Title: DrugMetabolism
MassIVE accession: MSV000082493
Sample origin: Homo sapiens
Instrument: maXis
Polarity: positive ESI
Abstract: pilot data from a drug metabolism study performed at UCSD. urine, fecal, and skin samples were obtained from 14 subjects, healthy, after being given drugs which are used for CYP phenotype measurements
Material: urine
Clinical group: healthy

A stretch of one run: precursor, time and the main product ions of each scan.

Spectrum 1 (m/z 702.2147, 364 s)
{"masses": [167.053, 207.034, 223.062, 224.068, 225.043, 267.003, 281.054, 282.051, 285.023, 297.083, 298.075, 299.059, 300.073, 301.061, 303.024, 341.018, 355.071, 356.071, 357.064, 358.065, 359.031, 360.025, 371.101, 371.168, 372.104, 373.035, 373.099, 416.027, 417.030, 429.087, 430.088, 431.085, 445.118, 446.122, 447.111, 519.141], "heights": [1063, 724, 3467, 909, 1849, 647, 2695, 925, 986, 1803, 570, 5146, 709, 817, 647, 847, 10000, 4453, 1680, 986, 3760, 740, 8984, 524, 2834, 555, 2496, 524, 508, 3313, 2003, 586, 3652, 3435, 2019, 447]}

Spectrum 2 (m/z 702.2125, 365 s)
{"masses": [149.050, 167.057, 184.072, 223.065, 224.064, 225.051, 281.048, 283.022, 285.011, 285.987, 286.012, 287.011, 297.082, 299.063, 300.059, 307.003, 315.113, 341.027, 355.070, 356.066, 359.045, 371.100, 372.105, 373.084, 374.099, 429.086, 430.093, 445.118, 446.118, 447.119, 448.090, 519.130, 560.312, 604.681, 639.520, 658.856], "heights": [731, 731, 1179, 1934, 1085, 1014, 1108, 637, 1132, 637, 731, 778, 4600, 3513, 684, 660, 873, 849, 6343, 2052, 1887, 10000, 2217, 1298, 1203, 2217, 1392, 3962, 2217, 1298, 707, 660, 684, 660, 707, 731]}

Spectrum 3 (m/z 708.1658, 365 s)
{"masses": [215.088, 226.059, 227.045, 266.993, 280.804, 337.096, 342.017, 355.069, 356.070, 357.057, 358.077, 359.038, 360.034, 365.138, 366.134, 367.044, 373.093, 374.077, 374.112, 382.952, 399.705, 416.201, 430.093, 432.072, 435.257, 448.115, 506.116, 544.186, 602.367, 615.547, 628.591, 683.851, 689.011, 705.201, 705.886, 708.172], "heights": [805, 574, 948, 574, 776, 718, 546, 747, 747, 977, 833, 919, 948, 1063, 517, 833, 1005, 833, 948, 603, 632, 603, 776, 718, 690, 603, 574, 632, 574, 603, 632, 574, 603, 546, 574, 10000]}

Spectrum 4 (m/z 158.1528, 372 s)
{"masses": [115.960, 116.960, 121.953, 130.962, 134.968, 135.967, 140.059, 148.960, 158.151], "heights": [1459, 399, 365, 365, 920, 469, 660, 330, 10000]}

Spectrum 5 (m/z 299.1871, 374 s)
{"masses": [89.062, 95.080, 99.039, 193.883, 210.059, 210.868, 261.027, 281.086, 283.165, 295.889, 297.137, 299.184], "heights": [606, 818, 970, 515, 576, 818, 637, 485, 515, 485, 728, 10000]}

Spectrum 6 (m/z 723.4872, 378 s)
{"masses": [173.078, 190.899, 191.908, 216.120, 231.964, 242.070, 359.261, 383.143, 393.238, 439.203, 440.206, 485.284, 495.264, 514.030, 539.552, 551.328, 552.333, 553.331, 574.114, 579.533, 607.397, 608.390, 609.397, 615.223, 663.451, 664.457, 665.469, 666.457, 679.827, 685.437, 686.427], "heights": [777, 484, 501, 553, 535, 535, 535, 605, 466, 1071, 1779, 432, 2764, 449, 432, 2505, 1710, 535, 518, 414, 5801, 1658, 535, 414, 10000, 4714, 743, 743, 414, 3315, 881]}

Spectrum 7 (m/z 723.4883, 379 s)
{"masses": [327.079, 439.205, 495.270, 496.265, 551.326, 552.334, 607.393, 608.393, 609.399, 663.455, 664.457, 665.465, 685.436, 686.446], "heights": [494, 494, 1748, 1254, 2822, 738, 5625, 2242, 415, 10000, 4900, 1268, 2808, 752]}

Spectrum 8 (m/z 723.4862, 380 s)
{"masses": [495.264, 496.264, 551.330, 607.391, 608.400, 663.454, 664.456, 665.461, 685.434, 686.434], "heights": [1069, 458, 2549, 3936, 1310, 10000, 5303, 974, 2595, 569]}

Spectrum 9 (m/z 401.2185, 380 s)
{"masses": [114.956, 131.974, 133.085, 136.959, 159.969, 163.073, 196.970, 217.141, 229.954, 245.067, 248.062, 249.871, 254.927, 262.040, 265.051, 280.076, 315.188, 315.795, 325.658, 330.142, 332.938, 336.831, 344.658, 352.679, 352.833, 353.181, 353.686, 354.676, 355.822, 361.189, 370.842, 373.969, 378.003, 397.975, 399.305, 399.361], "heights": [567, 508, 746, 627, 627, 1194, 627, 687, 657, 746, 567, 478, 597, 806, 478, 1254, 567, 597, 836, 687, 627, 597, 1194, 10000, 1134, 1254, 776, 836, 537, 746, 537, 746, 1313, 836, 1015, 508]}

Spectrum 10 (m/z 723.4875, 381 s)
{"masses": [439.203, 495.266, 496.270, 551.330, 552.335, 607.391, 608.396, 663.453, 664.457, 665.461, 685.435, 686.435], "heights": [981, 1925, 480, 1991, 717, 2603, 1571, 10000, 4961, 1132, 1844, 645]}

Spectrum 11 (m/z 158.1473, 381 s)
{"masses": [98.057, 102.087, 114.975, 115.960, 116.040, 116.975, 133.973, 141.111, 148.960], "heights": [5000, 5652, 4781, 10000, 5000, 6738, 5652, 3912, 8476]}

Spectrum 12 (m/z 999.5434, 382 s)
{"masses": [196.968, 337.104, 338.106, 339.107, 685.437, 686.436, 687.448], "heights": [461, 10000, 1956, 416, 2382, 1293, 461]}

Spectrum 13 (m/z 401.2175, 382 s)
{"masses": [115.960, 117.956, 133.974, 163.071, 175.057, 211.920, 222.956, 225.155, 229.921, 241.947, 262.048, 291.105, 327.984, 344.186, 344.655, 352.680, 352.826, 353.178, 353.676, 354.178, 354.676, 355.174, 357.997, 358.989, 361.060, 368.002, 377.004, 378.003, 378.707, 379.009, 387.008, 389.711, 390.208, 390.702, 399.305, 401.220], "heights": [2133, 766, 580, 2050, 559, 580, 662, 704, 787, 580, 807, 580, 1345, 766, 559, 10000, 891, 5278, 5361, 1884, 1490, 559, 807, 1884, 642, 1511, 1014, 3831, 1366, 1324, 642, 1532, 745, 1366, 2174, 828]}

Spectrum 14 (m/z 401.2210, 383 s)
{"masses": [115.960, 133.971, 163.074, 180.970, 199.073, 246.924, 247.936, 262.063, 297.971, 334.819, 337.994, 344.666, 345.173, 347.006, 347.987, 352.676, 353.178, 353.675, 354.175, 354.680, 355.183, 360.191, 368.017, 376.997, 378.007, 378.993, 379.240, 380.836, 381.195, 389.223, 389.715, 390.207, 390.712, 391.215, 399.250, 399.309], "heights": [615, 922, 2991, 1066, 758, 779, 861, 840, 615, 1004, 717, 922, 1987, 881, 1086, 10000, 2686, 4160, 2131, 2747, 779, 1414, 1004, 676, 3689, 2458, 799, 738, 676, 676, 922, 922, 1292, 963, 676, 1782]}

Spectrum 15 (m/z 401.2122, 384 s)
{"masses": [115.955, 156.999, 163.071, 178.055, 229.124, 229.925, 248.991, 267.941, 278.080, 326.986, 345.658, 350.841, 352.677, 352.828, 353.181, 353.674, 354.187, 354.681, 360.191, 368.002, 368.995, 373.969, 377.013, 378.000, 378.187, 379.002, 384.033, 387.018, 389.002, 389.707, 390.207, 391.220, 391.705, 399.207, 399.249, 399.321], "heights": [2034, 969, 945, 733, 898, 685, 662, 828, 1111, 685, 685, 1088, 10000, 969, 4421, 3735, 1797, 1252, 2246, 2009, 1371, 685, 993, 5342, 780, 2175, 733, 2175, 1040, 2766, 1017, 1229, 1205, 662, 1205, 2695]}

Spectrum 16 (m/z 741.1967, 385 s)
{"masses": [147.061, 149.041, 167.056, 221.079, 225.042, 226.042, 239.094, 240.099, 281.051, 282.049, 285.010, 299.062, 300.060, 301.057, 303.056, 341.019, 342.996, 344.971, 355.071, 356.072, 357.064, 359.030, 360.029, 361.022, 369.129, 415.037, 416.034, 418.035, 429.088, 430.092, 431.086, 432.092, 503.107, 504.109, 505.101, 663.454], "heights": [483, 941, 745, 450, 1146, 556, 2004, 737, 1423, 867, 499, 10000, 2406, 2136, 450, 704, 475, 556, 2773, 1252, 933, 3101, 835, 696, 515, 1783, 1056, 605, 3101, 1759, 826, 450, 4861, 1997, 1580, 458]}

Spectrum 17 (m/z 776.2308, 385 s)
{"masses": [113.065, 167.055, 179.107, 211.134, 223.063, 224.061, 225.043, 266.997, 281.047, 285.012, 297.086, 298.088, 299.059, 300.046, 301.061, 326.972, 343.017, 355.072, 356.074, 357.071, 359.027, 360.026, 371.103, 372.104, 373.100, 416.038, 429.086, 430.088, 445.123, 446.130, 447.113, 447.151, 503.112, 504.113, 567.393, 776.230], "heights": [514, 1696, 634, 548, 2003, 616, 565, 514, 993, 993, 2466, 856, 3442, 685, 1216, 599, 719, 10000, 2397, 1335, 2466, 959, 9248, 3579, 2449, 599, 2603, 839, 5205, 1541, 856, 616, 1284, 1404, 599, 1061]}

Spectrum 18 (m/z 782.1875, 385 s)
{"masses": [149.042, 167.051, 223.063, 224.067, 268.005, 270.985, 285.013, 300.076, 355.068, 356.067, 357.063, 358.056, 361.027, 371.102, 372.102, 373.096, 375.090, 429.091, 431.089, 433.094, 445.137, 446.011, 446.134, 447.117, 448.129, 449.155, 453.244, 522.142, 524.136, 551.292, 599.506, 664.461, 764.026, 779.227, 780.241, 782.186], "heights": [541, 1840, 1428, 693, 563, 519, 995, 866, 2532, 1428, 693, 1321, 757, 1234, 2661, 1775, 541, 995, 1926, 1537, 801, 584, 1277, 1732, 866, 606, 627, 866, 541, 541, 563, 1212, 584, 736, 563, 10000]}

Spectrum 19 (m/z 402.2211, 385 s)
{"masses": [117.958, 134.967, 163.066, 181.961, 184.075, 202.044, 253.084, 254.927, 278.081, 285.044, 287.224, 298.112, 303.346, 303.968, 349.000, 352.677, 353.178, 353.682, 354.180, 355.990, 358.002, 360.183, 361.188, 362.191, 363.784, 374.189, 377.994, 378.199, 378.319, 378.709, 378.999, 382.794, 389.705, 390.712, 400.274, 400.317], "heights": [634, 836, 1729, 894, 692, 634, 692, 750, 750, 894, 807, 864, 692, 980, 1153, 10000, 3977, 5649, 2306, 864, 1412, 1066, 1355, 663, 864, 1038, 1700, 1038, 1124, 750, 1643, 692, 2651, 1182, 807, 922]}

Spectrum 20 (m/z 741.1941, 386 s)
{"masses": [149.042, 167.052, 221.081, 225.041, 239.095, 281.052, 282.053, 295.103, 299.060, 300.060, 301.060, 341.014, 355.072, 356.074, 357.062, 359.027, 360.030, 415.040, 416.038, 417.034, 429.089, 430.092, 431.087, 433.302, 503.108, 504.104, 505.101], "heights": [740, 1045, 603, 1965, 1070, 1779, 746, 1624, 10000, 1748, 1032, 914, 3071, 995, 560, 2388, 1418, 1517, 665, 510, 3757, 1219, 1100, 479, 4570, 2737, 1741]}

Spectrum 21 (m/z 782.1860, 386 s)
{"masses": [224.060, 225.015, 232.087, 277.136, 287.007, 298.088, 299.070, 300.075, 301.058, 337.100, 346.972, 355.069, 356.072, 357.063, 358.065, 358.098, 359.024, 360.034, 361.030, 372.099, 373.102, 374.104, 375.100, 417.028, 430.093, 431.092, 432.090, 445.090, 445.120, 448.101, 449.112, 505.098, 551.332, 663.455, 779.225, 782.187], "heights": [1884, 725, 1334, 783, 1594, 812, 2812, 956, 1507, 754, 754, 1160, 3189, 2493, 1392, 869, 928, 986, 1305, 1160, 3970, 1681, 1101, 812, 812, 899, 1420, 986, 1566, 986, 812, 1247, 1566, 2551, 1160, 10000]}

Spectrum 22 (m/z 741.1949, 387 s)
{"masses": [147.063, 149.042, 188.086, 225.042, 239.090, 240.094, 281.049, 285.006, 299.060, 300.059, 301.057, 302.055, 337.109, 341.012, 343.010, 344.972, 355.067, 356.070, 357.065, 359.029, 360.048, 361.020, 415.036, 416.035, 417.034, 429.090, 430.089, 431.085, 432.095, 433.301, 503.104, 504.108, 505.103, 506.114, 576.552, 686.444], "heights": [627, 831, 490, 518, 2576, 668, 1798, 572, 10000, 2397, 1172, 531, 504, 545, 750, 640, 1785, 1444, 817, 2861, 627, 504, 2820, 790, 558, 2683, 1962, 1703, 504, 1172, 7124, 2030, 1676, 504, 490, 599]}

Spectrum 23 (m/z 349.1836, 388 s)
{"masses": [113.054, 211.881, 249.112, 252.971, 260.245, 274.107, 281.110, 282.894, 283.888, 287.270, 290.138, 295.171, 311.253, 316.275, 335.296, 347.166, 349.185], "heights": [687, 508, 478, 687, 657, 627, 776, 597, 597, 597, 567, 776, 1134, 567, 657, 1224, 10000]}

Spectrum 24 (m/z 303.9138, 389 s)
{"masses": [136.045, 144.950, 162.997, 176.922, 186.980, 191.882, 193.877, 197.971, 209.900, 214.889, 217.896, 218.921, 221.865, 227.896, 228.891, 232.879, 234.901, 236.901, 237.896, 243.895, 249.886, 250.886, 252.902, 257.111, 262.121, 264.896, 270.917, 274.117, 276.869, 280.869, 280.898, 281.906, 282.881, 286.910, 299.928], "heights": [2188, 2917, 2500, 1875, 2605, 2812, 2291, 2291, 1875, 2396, 4375, 1979, 2291, 2396, 2396, 2188, 3958, 3645, 1771, 1666, 2084, 1771, 5938, 2917, 2605, 2188, 5210, 2188, 2396, 2291, 10000, 4583, 3542, 2812, 2917]}

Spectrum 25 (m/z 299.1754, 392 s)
{"masses": [179.095, 203.876, 233.916, 236.896, 239.155, 253.181, 256.981, 264.228, 268.002, 281.289, 283.173, 283.265, 297.205], "heights": [9120, 7356, 10000, 5588, 8824, 7356, 10000, 4706, 6471, 5000, 5588, 5882, 5294]}

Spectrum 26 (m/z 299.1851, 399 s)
{"masses": [89.056, 133.078, 148.980, 151.005, 177.113, 208.894, 215.121, 216.115, 240.871, 241.101, 283.178, 299.182], "heights": [1383, 631, 461, 679, 437, 898, 728, 486, 486, 510, 558, 10000]}

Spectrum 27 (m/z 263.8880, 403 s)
{"masses": [92.972, 151.065, 166.108, 182.975, 198.117, 205.869, 207.061, 212.874, 220.890, 225.841, 230.862, 230.897, 235.892, 236.914, 238.189, 238.855, 240.874, 248.898, 254.897, 262.053, 262.134, 263.888], "heights": [904, 565, 593, 480, 819, 593, 621, 565, 565, 734, 819, 480, 1582, 452, 537, 734, 452, 593, 537, 452, 10000, 1694]}

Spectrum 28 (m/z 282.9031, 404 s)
{"masses": [89.055, 116.960, 133.082, 135.110, 151.024, 171.152, 172.169, 177.111, 182.993, 190.878, 192.866, 193.883, 210.881, 215.185, 215.885, 220.869, 228.894, 230.872, 231.975, 233.901, 237.992, 238.873, 240.156, 241.886, 243.881, 244.882, 244.904, 255.903, 256.889, 261.892, 262.907, 269.921, 277.914, 279.904, 280.904, 281.141], "heights": [954, 757, 2729, 757, 757, 691, 658, 1448, 658, 757, 625, 658, 1578, 724, 2927, 2106, 1184, 1349, 724, 3289, 888, 3093, 888, 691, 1514, 658, 691, 724, 1481, 10000, 1481, 691, 757, 8882, 1020, 724]}

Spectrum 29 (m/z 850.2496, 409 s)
{"masses": [208.017, 223.063, 239.088, 266.993, 281.050, 285.015, 297.084, 299.058, 300.062, 301.052, 341.022, 355.071, 356.074, 359.032, 359.992, 360.019, 360.758, 361.023, 371.098, 372.100, 373.091, 374.090, 429.087, 430.105, 432.089, 445.119, 446.124, 447.122, 469.808, 504.094, 504.135, 505.103, 579.111, 593.169, 816.194, 850.244], "heights": [802, 3208, 1261, 974, 2178, 1978, 1404, 4814, 2148, 802, 1490, 10000, 4785, 3296, 831, 917, 802, 1748, 7734, 3181, 2722, 1519, 4070, 2435, 1175, 3411, 2035, 1060, 917, 859, 859, 888, 802, 831, 1089, 1519]}

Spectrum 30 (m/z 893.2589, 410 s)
{"masses": [149.040, 167.052, 223.065, 239.096, 240.091, 281.052, 285.010, 297.083, 299.066, 300.057, 341.012, 355.070, 356.067, 357.067, 359.027, 361.021, 371.101, 372.102, 373.098, 374.097, 429.088, 430.095, 431.088, 445.122, 446.121, 447.125, 503.105, 519.140, 521.132, 577.125, 578.131, 579.114, 815.211, 875.233, 876.255, 877.235], "heights": [928, 903, 1814, 1416, 643, 1456, 1953, 2002, 2238, 846, 944, 10000, 4207, 1245, 2710, 635, 7036, 2351, 1887, 562, 4011, 1343, 1074, 4768, 1685, 1074, 2457, 716, 699, 1652, 854, 594, 1017, 626, 740, 594]}

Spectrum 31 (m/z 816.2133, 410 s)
{"masses": [149.040, 167.054, 208.024, 221.082, 225.040, 226.044, 239.095, 240.106, 268.997, 281.053, 282.052, 285.012, 287.010, 295.099, 299.061, 300.064, 300.097, 301.065, 326.967, 341.016, 344.984, 355.070, 356.075, 357.067, 358.070, 359.035, 361.021, 373.083, 374.088, 415.042, 429.087, 489.063, 490.066, 503.098, 577.131], "heights": [1094, 425, 476, 1750, 1094, 592, 3398, 656, 463, 1158, 553, 721, 515, 772, 4351, 1042, 438, 1042, 811, 669, 425, 10000, 3745, 2908, 579, 643, 489, 1365, 875, 991, 1493, 1068, 502, 540, 579]}

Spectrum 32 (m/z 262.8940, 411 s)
{"masses": [261.130], "heights": [10000]}

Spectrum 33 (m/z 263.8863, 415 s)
{"masses": [111.074, 123.036, 160.956, 171.976, 194.867, 208.884, 211.889, 216.890, 235.894, 236.907, 239.880, 240.872, 250.888, 251.880, 253.915, 261.899, 262.096, 262.133, 262.182], "heights": [906, 719, 719, 719, 906, 594, 562, 687, 1125, 687, 781, 844, 906, 531, 1312, 625, 781, 10000, 875]}

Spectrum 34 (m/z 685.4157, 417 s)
{"masses": [157.982, 213.114, 233.118, 247.966, 250.137, 317.815, 318.882, 337.096, 338.110, 341.165, 383.064, 401.144, 457.191, 458.194, 460.202, 465.810, 471.820, 513.260, 514.260, 516.991, 521.072, 561.182, 569.320, 570.278, 570.320, 592.063, 623.337, 625.380, 625.576, 626.390, 627.389, 647.400, 662.043, 682.601, 683.188, 685.422], "heights": [668, 848, 668, 668, 668, 771, 514, 1620, 823, 900, 797, 565, 1902, 1285, 514, 565, 668, 3162, 1388, 514, 617, 797, 2468, 848, 1439, 540, 694, 10000, 565, 5190, 2108, 617, 540, 540, 771, 4421]}

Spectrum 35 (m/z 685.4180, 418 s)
{"masses": [137.053, 170.016, 175.128, 210.085, 223.152, 227.042, 337.096, 385.233, 402.154, 430.745, 435.728, 457.194, 479.315, 513.256, 514.196, 514.262, 536.991, 564.851, 565.994, 568.300, 569.325, 570.332, 571.328, 578.754, 606.954, 621.110, 624.397, 625.380, 626.386, 627.394, 641.377, 643.611, 647.343, 667.626, 668.327, 672.380], "heights": [947, 726, 631, 662, 536, 1294, 1388, 820, 1072, 726, 883, 662, 662, 3091, 978, 1104, 662, 694, 851, 1072, 5361, 1735, 631, 631, 694, 599, 726, 10000, 4258, 1041, 568, 662, 568, 694, 631, 568]}

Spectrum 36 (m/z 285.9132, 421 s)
{"masses": [95.080, 116.967, 128.961, 148.955, 156.011, 202.863, 215.891, 220.861, 228.896, 230.855, 232.868, 233.898, 233.938, 234.896, 235.893, 238.877, 238.899, 240.870, 243.884, 244.890, 245.877, 247.279, 249.847, 249.894, 251.907, 253.884, 253.906, 261.892, 262.894, 263.891, 264.892, 268.256, 279.905, 280.914, 281.910, 284.297], "heights": [482, 671, 482, 1050, 499, 585, 1532, 757, 757, 1273, 1067, 4646, 757, 551, 2151, 482, 671, 1515, 4717, 1136, 3511, 551, 499, 1136, 1876, 533, 740, 10000, 2117, 7158, 568, 551, 4458, 1205, 2048, 1549]}

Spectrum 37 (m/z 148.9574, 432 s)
{"masses": [105.034, 148.961], "heights": [10000, 6071]}

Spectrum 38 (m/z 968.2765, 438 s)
{"masses": [149.041, 167.052, 221.084, 223.061, 225.043, 239.090, 266.992, 281.048, 285.013, 297.082, 299.063, 301.062, 341.012, 355.071, 356.076, 357.071, 358.073, 359.027, 371.104, 372.106, 373.104, 374.096, 415.047, 429.092, 430.095, 431.095, 445.122, 446.124, 447.114, 504.112, 519.150, 889.235, 890.230, 891.230, 950.279, 952.264], "heights": [831, 1368, 1238, 2150, 1172, 1498, 1091, 2085, 912, 1108, 5620, 880, 2183, 9771, 2052, 2556, 945, 4529, 10000, 2491, 2654, 1140, 798, 8960, 3306, 1906, 6758, 2654, 1238, 880, 961, 1108, 1042, 1384, 912, 1417]}

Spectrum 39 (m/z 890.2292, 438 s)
{"masses": [168.981, 221.086, 225.045, 239.093, 266.982, 281.053, 285.028, 286.976, 295.099, 299.063, 337.008, 341.996, 355.069, 356.068, 357.073, 359.028, 360.971, 371.068, 371.114, 429.090, 430.086, 430.149, 431.090, 435.300, 445.147, 447.138, 489.061, 490.076, 503.104, 505.107, 561.055, 579.133, 651.148, 771.134, 822.930, 831.016], "heights": [712, 560, 1375, 1018, 585, 560, 738, 712, 1298, 3003, 662, 738, 6338, 2239, 916, 1654, 611, 560, 992, 10000, 3894, 662, 1705, 560, 585, 611, 1349, 560, 636, 992, 738, 687, 891, 916, 611, 611]}

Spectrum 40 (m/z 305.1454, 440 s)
{"masses": [76.958, 102.972, 127.073, 135.972, 145.960, 151.072, 161.130, 162.971, 193.870, 194.866, 194.886, 204.878, 209.892, 210.857, 211.010, 211.872, 213.866, 217.882, 218.895, 233.880, 234.897, 236.877, 244.885, 246.877, 251.138, 252.906, 254.901, 257.984, 262.838, 263.888, 264.870, 272.906, 280.902, 298.908, 303.157, 303.227], "heights": [1190, 1190, 1190, 1406, 1244, 1513, 1136, 1298, 1136, 1947, 2541, 1244, 2163, 1136, 1459, 1406, 1459, 1190, 1244, 1136, 7349, 1352, 1567, 1621, 1729, 3894, 1298, 1136, 1621, 1298, 1190, 1352, 10000, 1675, 3350, 1459]}
